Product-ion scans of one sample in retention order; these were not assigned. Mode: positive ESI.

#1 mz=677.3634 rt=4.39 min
Mass:
89.060 133.086 177.113 180.101 217.105 261.133 305.159 349.184 393.208 437.235 463.255 481.262 525.287 674.355 674.856 675.358 675.855 677.363
I:
2 4 2 1 1 2 2 2 2 2 1 2 2 14 8 5 1 100

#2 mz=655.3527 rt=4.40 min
Mass:
87.044 89.060 111.043 133.086 177.112 261.131 305.157 349.183 393.209 437.236 481.260 525.289 630.327 652.342 652.844 653.344 653.846 655.351
I:
1 3 1 5 1 1 2 2 2 2 2 1 1 16 10 5 1 100

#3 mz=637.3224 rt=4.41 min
Mass:
87.045 89.059 133.086 177.112 180.101 343.166 344.173 345.177 468.249 469.256 470.261 512.238 513.241 633.839 634.340 634.841 635.334 637.322
I:
4 18 20 6 5 31 100 22 3 17 7 14 3 32 28 9 3 44

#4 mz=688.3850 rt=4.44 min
Mass:
89.060 111.044 133.086 177.111 180.101 305.158 321.180 343.162 349.185 393.209 437.236 481.260 525.285 569.314 655.348 685.354 685.853 686.347
I:
49 23 100 24 47 31 24 25 45 51 57 45 41 27 24 88 37 35

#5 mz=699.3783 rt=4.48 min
Mass:
89.060 133.086 155.069 177.112 199.096 261.131 305.159 349.183 393.212 437.235 481.261 525.286 569.313 696.368 696.869 697.370 697.871 699.377
I:
4 6 1 2 1 1 1 2 2 2 2 2 1 14 9 5 1 100

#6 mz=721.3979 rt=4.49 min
Mass:
89.060 133.086 155.069 177.111 180.102 261.130 305.157 349.183 375.206 393.208 437.236 481.260 525.290 718.381 718.881 719.383 719.887 721.389
I:
4 7 1 3 1 1 2 2 1 2 2 2 1 14 9 5 2 100

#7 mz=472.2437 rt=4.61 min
Mass:
124.075 168.066 168.102 180.102 181.105 303.170 345.146 347.159 348.162
I:
5 8 2 100 12 12 3 16 4

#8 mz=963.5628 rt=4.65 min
Mass:
180.102 315.231 345.207 369.206 375.251 387.214 403.248 411.252 427.247 445.258 446.258 463.268 481.278 593.334 594.335 595.348 617.331 618.332
I:
31 48 27 41 100 45 28 36 37 98 28 27 79 84 36 43 65 38

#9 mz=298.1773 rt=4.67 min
Mass:
83.085 124.076 126.091 152.071 166.086 178.086 180.102 198.116 211.123 212.130 213.138 225.139 226.144 270.134 271.144 272.150 285.159 286.164
I:
33 24 49 29 86 31 32 13 29 28 28 25 12 15 23 31 100 22

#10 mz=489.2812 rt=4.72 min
Mass:
121.101 123.040 126.091 137.057 145.103 149.095 168.102 180.102 181.083 195.066 197.081 209.077 223.095 293.186 345.144 396.324 414.336 489.282
I:
5 6 8 4 5 5 20 31 5 6 7 4 4 4 7 36 100 98

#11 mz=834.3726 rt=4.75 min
Mass:
180.102 181.105 303.170 305.185 306.189 530.194 531.197
I:
100 12 3 10 2 20 6

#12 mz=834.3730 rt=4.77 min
Mass:
180.102 181.105 305.186 306.188 530.194 531.198
I:
100 12 11 2 19 7

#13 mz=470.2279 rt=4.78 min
Mass:
123.041 126.088 159.116 168.099 180.101 181.080 181.104 207.098 209.077 237.111 267.119 281.134 284.124 327.134 345.144 346.149 347.151 468.310
I:
4 4 3 3 16 4 4 3 7 4 4 3 3 4 100 21 4 4

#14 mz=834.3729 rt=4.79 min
Mass:
180.102 181.105 305.185 306.189 530.195 531.197
I:
100 12 10 2 18 6

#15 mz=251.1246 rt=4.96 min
Mass:
107.048 109.052 123.081 133.100 134.046 135.052 135.079 140.026 150.001 163.113 165.023 166.022 167.026 182.049 183.053 184.045 193.083 194.050
I:
3 4 3 3 45 4 2 4 3 2 19 2 9 100 11 5 5 6

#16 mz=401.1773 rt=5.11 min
Mass:
83.086 107.049 108.080 119.085 121.062 123.042 123.080 126.089 150.090 165.053 166.087 168.100 169.103 179.069 180.101 197.078 274.139 384.182
I:
14 28 17 14 10 21 14 22 17 14 10 100 10 11 24 19 12 12

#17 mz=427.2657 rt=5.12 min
Mass:
97.065 109.102 123.042 123.079 137.058 166.086 180.104 181.084 209.077 223.094 235.136 237.109 255.118 261.110 267.118 301.196 425.251 427.266
I:
6 7 18 10 9 7 20 10 9 7 7 9 9 7 8 11 7 100

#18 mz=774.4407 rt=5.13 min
Mass:
123.041 123.079 180.102 197.079 209.078 255.119 357.180 358.184 385.179 427.268 443.228 470.268 482.263 483.266 649.358 650.359 651.366 774.441
I:
4 5 15 6 7 4 48 14 6 5 5 7 16 7 62 18 6 100

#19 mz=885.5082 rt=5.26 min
Mass:
123.041 180.102 343.166 344.169 456.249 466.236 468.248 469.250 581.336 591.315 593.334 594.333 595.346 758.407 760.429 761.429 883.493 885.508
I:
4 9 16 5 5 4 36 9 5 4 36 18 6 5 23 12 20 100

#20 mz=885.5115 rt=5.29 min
Mass:
137.058 180.100 211.094 331.173 343.166 344.168 466.235 468.247 581.342 591.318 593.331 594.333 595.346 760.425 761.421 882.478 883.489 885.506
I:
9 15 9 9 41 14 11 63 14 20 61 19 9 28 14 15 31 100

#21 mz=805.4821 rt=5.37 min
Mass:
148.112 165.138 180.101 181.104 192.101 209.128 210.132 293.185 305.184 306.188 341.158 388.221 389.223 501.304 502.304 513.305 514.308 515.310
I:
18 5 85 11 5 26 4 6 44 8 2 21 4 18 6 100 33 7

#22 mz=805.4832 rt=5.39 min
Mass:
89.060 123.041 133.086 148.112 165.138 180.101 181.104 192.099 209.127 221.129 305.186 306.186 388.221 389.223 501.304 502.306 513.306 514.310
I:
7 8 8 22 7 100 15 7 29 7 45 7 26 7 13 8 91 34

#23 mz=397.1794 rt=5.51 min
Mass:
93.066 105.070 109.063 109.099 123.041 131.083 133.098 135.079 139.005 159.115 163.073 165.051 193.079 197.130 209.073 209.119 223.093 395.230
I:
46 40 36 37 84 42 43 35 36 37 45 43 38 60 100 42 52 58

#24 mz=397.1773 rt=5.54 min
Mass:
107.043 109.099 111.043 121.061 123.038 123.080 135.117 159.111 181.082 183.064 185.092 193.083 197.079 205.080 209.075 221.113 237.105 395.236
I:
49 70 59 43 67 61 59 45 52 45 47 58 57 46 96 62 100 62

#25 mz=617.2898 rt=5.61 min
Mass:
123.039 133.084 148.074 149.077 166.085 181.081 209.077 273.157 283.140 291.166 301.152 393.969 415.975 455.983 475.991 477.985 540.000 558.009
I:
9 12 100 11 49 12 9 29 13 14 28 14 10 15 13 29 76 30

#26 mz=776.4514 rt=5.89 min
Mass:
123.040 123.080 137.055 179.105 180.100 181.102 195.095 197.077 211.092 237.107 255.116 303.168 305.184 359.193 360.198 484.278 485.280 486.283
I:
4 3 3 3 100 9 3 4 4 4 3 6 11 25 6 94 30 5

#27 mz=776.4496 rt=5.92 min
Mass:
123.040 137.056 180.100 181.084 181.102 195.095 197.077 255.117 269.134 271.115 283.111 305.183 329.153 359.194 360.202 484.278 485.280 486.284
I:
10 6 99 10 18 6 12 8 6 6 6 9 8 27 7 100 31 7

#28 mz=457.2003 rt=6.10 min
Mass:
97.062 107.086 109.101 121.061 121.099 123.041 123.078 133.098 137.055 164.079 191.104 197.077 209.076 223.092 237.107 413.263 414.266 415.272
I:
7 8 8 11 7 17 8 8 11 8 8 13 16 9 13 100 38 15

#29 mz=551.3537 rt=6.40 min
Mass:
97.065 123.040 123.080 136.111 157.016 180.101 181.084 181.103 209.076 211.093 237.108 259.178 260.179 267.117 301.190 309.132 426.268 549.327
I:
12 15 11 49 10 100 11 16 13 8 9 35 10 8 9 9 9 13

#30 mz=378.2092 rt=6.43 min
Mass:
95.085 105.069 107.086 109.100 119.085 121.100 133.100 135.116 145.100 147.115 149.131 161.131 173.131 175.147 201.162 215.177 357.276 358.279
I:
33 45 55 56 38 41 48 59 29 60 54 56 27 32 31 44 74 100

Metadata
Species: Homo sapiens
Acquired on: maXis
Extract: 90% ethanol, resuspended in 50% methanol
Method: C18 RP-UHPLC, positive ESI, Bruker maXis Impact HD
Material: feces (swab extract)
Data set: feeding study
Accession: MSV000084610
